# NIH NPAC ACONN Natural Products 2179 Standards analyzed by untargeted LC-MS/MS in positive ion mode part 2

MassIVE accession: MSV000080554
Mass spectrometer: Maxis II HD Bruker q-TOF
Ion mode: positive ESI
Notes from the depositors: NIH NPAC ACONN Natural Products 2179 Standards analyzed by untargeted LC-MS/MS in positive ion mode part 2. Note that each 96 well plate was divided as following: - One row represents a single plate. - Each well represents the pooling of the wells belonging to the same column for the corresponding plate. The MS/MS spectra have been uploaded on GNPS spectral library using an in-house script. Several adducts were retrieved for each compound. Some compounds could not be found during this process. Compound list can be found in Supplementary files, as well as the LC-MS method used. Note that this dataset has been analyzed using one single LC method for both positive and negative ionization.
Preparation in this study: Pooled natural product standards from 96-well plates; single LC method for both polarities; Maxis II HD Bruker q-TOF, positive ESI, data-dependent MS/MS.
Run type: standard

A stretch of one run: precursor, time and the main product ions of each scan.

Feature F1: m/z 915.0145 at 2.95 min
286.135	100
187.148	85
165.055	64
341.130	43
175.148	41
619.280	38
323.114	37
105.071	36
553.254	33
279.123	32
231.141	28
467.256	24
205.159	24
419.210	24

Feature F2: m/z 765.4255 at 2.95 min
187.148	100
165.053	79
286.134	62
553.254	37
305.115	36
188.143	35
231.135	35
323.121	33
571.257	26
357.204	26
119.092	25
145.101	23
233.064	22
426.659	22

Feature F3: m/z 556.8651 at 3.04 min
374.355	100
375.358	22
280.275	19
95.085	18
514.442	16
207.104	12
119.085	11
105.069	10
109.102	9
111.044	9
145.102	8
376.362	8
147.082	6
81.068	6

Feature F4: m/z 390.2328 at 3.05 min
374.354	100
280.275	49
95.086	21
182.046	20
375.358	16
109.102	16
81.070	13
243.054	12
219.092	10
266.258	10
149.012	10
189.043	10
171.034	10
124.028	9

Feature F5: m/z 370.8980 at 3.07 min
280.279	100
360.340	67
266.261	57
95.084	42
213.102	24
224.214	23
210.198	20
133.037	20
201.082	19
189.063	19
149.013	19
259.140	18
260.140	18
196.181	18

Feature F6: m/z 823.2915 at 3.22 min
423.143	100
424.147	21
205.047	13
241.085	5
165.055	3
425.151	3
191.107	1
166.061	1

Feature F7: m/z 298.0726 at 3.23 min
165.055	100
293.068	20
275.060	18
122.037	14
219.103	13
231.059	8
166.057	7
213.045	6
235.029	6
211.031	6
267.051	5
195.033	5
152.995	5
224.034	4

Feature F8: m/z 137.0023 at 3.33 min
95.999	100
95.010	86
86.992	75
104.015	58
86.002	32
77.988	24
125.010	18
99.004	15
116.006	14
107.004	9
134.944	7
92.984	6
70.983	6
87.928	6

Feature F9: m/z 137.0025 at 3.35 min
86.993	100
95.010	80
104.015	62
86.003	44
116.007	42
95.999	42
77.987	14
107.003	12
125.011	11
74.011	8
97.005	7
87.928	7
99.006	7
124.993	5

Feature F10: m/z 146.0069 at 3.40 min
95.009	100
95.998	53
104.012	49
70.954	46
90.947	43
86.003	37
88.961	37
71.927	33
119.904	33
78.993	33
107.996	23
77.982	21
116.977	20
100.962	18

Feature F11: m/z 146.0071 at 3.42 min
95.008	100
90.945	96
97.000	63
73.937	55
86.004	48
72.936	48
116.910	48
76.998	47
88.969	46
86.989	43
99.004	43
106.980	43
109.961	38
89.972	35

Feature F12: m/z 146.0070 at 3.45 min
134.919	100
95.007	65
95.996	50
77.990	28
140.945	26
74.952	25
100.945	23
137.928	19
125.011	19
90.949	16
136.914	16
135.907	12
80.021	11
130.921	11
